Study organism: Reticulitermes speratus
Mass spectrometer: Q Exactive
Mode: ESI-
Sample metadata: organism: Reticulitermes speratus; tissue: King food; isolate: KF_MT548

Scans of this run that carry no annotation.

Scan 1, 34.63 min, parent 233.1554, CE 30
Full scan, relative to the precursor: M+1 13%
-----
66.9061 : 1
100.9250 : 1
115.9195 : 1
116.9199 : 1
148.9518 : 1
172.8940 : 1
176.2119 : 1
233.1552 : 100
-----

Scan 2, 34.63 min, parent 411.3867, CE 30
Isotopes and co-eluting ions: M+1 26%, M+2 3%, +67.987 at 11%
-----
94.0091 : 4
102.9477 : 10
146.9376 : 26
158.9782 : 11
174.9559 : 23
182.2196 : 5
190.9284 : 20
230.9895 : 6
269.1256 : 6
365.3798 : 45
366.3816 : 12
395.3509 : 5
411.3861 : 100
-----

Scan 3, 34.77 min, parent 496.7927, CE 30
-----
144.1125 : 85
229.2285 : 93
263.2453 : 81
287.0278 : 89
331.8994 : 100
356.8835 : 86
-----

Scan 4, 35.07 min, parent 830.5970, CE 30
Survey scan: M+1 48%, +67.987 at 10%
-----
70.0039 : 5
80.8766 : 5
281.2499 : 100
282.2535 : 10
770.5724 : 17
-----

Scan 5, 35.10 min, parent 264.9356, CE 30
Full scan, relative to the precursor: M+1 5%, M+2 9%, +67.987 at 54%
-----
54.7394 : 2
62.5315 : 2
87.6127 : 3
91.5752 : 9
96.9590 : 4
112.9848 : 100
114.8099 : 3
149.8495 : 3
-----

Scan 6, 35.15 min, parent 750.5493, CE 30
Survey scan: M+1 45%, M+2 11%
-----
276.0043 : 7
303.2336 : 100
304.2378 : 14
311.8817 : 8
464.3157 : 17
608.6841 : 8
750.5444 : 28
-----

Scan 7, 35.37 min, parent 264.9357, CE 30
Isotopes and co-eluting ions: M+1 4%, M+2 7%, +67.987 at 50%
-----
61.9870 : 3
84.0616 : 3
84.0942 : 2
96.9589 : 5
112.9848 : 100
194.1528 : 3
248.7896 : 3
-----

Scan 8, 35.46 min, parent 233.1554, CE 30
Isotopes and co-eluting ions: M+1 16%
-----
96.9591 : 2
100.9248 : 2
101.9239 : 2
116.9198 : 1
188.9416 : 1
233.1551 : 100
-----

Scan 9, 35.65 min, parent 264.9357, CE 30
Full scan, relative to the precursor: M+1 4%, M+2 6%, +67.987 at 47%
-----
91.5754 : 6
94.1390 : 2
96.9589 : 4
108.1537 : 2
112.9847 : 100
113.9880 : 3
160.6765 : 3
185.6667 : 2
-----

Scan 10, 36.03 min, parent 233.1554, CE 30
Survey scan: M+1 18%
-----
50.9861 : 1
96.9685 : 1
100.9246 : 1
101.9232 : 1
116.9197 : 1
132.8710 : 1
148.9505 : 1
188.9404 : 1
233.1552 : 100
-----

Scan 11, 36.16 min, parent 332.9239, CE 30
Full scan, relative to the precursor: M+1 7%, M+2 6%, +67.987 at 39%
-----
61.2009 : 3
80.4685 : 3
91.5775 : 7
112.9847 : 100
136.9098 : 4
180.9731 : 5
181.6263 : 3
-----

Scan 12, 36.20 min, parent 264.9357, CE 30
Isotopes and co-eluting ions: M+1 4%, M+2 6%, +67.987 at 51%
-----
61.9872 : 4
96.9588 : 5
112.9847 : 100
176.9261 : 2
-----
